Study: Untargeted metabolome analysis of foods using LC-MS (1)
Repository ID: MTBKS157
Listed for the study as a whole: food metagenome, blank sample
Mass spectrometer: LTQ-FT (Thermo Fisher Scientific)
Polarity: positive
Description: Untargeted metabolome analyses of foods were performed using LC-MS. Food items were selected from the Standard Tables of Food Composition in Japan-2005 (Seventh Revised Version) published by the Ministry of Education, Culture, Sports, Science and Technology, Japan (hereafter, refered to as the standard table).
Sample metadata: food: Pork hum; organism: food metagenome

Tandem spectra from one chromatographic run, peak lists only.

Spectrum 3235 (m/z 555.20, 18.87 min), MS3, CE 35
226.09 = 0.09, 420.19 = 1.00

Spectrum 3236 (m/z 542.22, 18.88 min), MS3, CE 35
288.01 = 0.06, 293.19 = 0.08, 312.26 = 0.07, 330.00 = 0.10, 348.20 = 0.97, 389.14 = 0.07, 426.24 = 0.05, 444.19 = 1.00, 524.21 = 0.18

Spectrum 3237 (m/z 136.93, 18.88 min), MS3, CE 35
110.16 = 1.00

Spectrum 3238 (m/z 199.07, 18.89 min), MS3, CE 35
171.03 = 1.00

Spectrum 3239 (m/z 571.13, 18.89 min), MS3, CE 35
420.12 = 1.00

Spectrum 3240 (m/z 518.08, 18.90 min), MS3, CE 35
306.15 = 0.14, 324.05 = 0.85, 420.20 = 1.00, 500.03 = 0.48

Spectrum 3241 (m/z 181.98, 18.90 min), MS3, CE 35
135.94 = 0.18, 164.96 = 1.00

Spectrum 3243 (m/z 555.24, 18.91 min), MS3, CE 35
226.14 = 0.07, 420.25 = 1.00, 421.37 = 0.06

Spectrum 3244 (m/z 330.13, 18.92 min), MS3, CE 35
118.97 = 0.04, 136.01 = 1.00, 202.07 = 0.16, 282.34 = 0.04, 312.16 = 0.07

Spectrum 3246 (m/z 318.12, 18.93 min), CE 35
136.96 = 0.21, 182.01 = 1.00

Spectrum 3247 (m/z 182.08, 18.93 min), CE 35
135.94 = 0.17, 165.03 = 1.00

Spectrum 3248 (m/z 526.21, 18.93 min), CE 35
165.08 = 0.18, 182.02 = 1.00, 183.04 = 0.17, 344.72 = 0.09
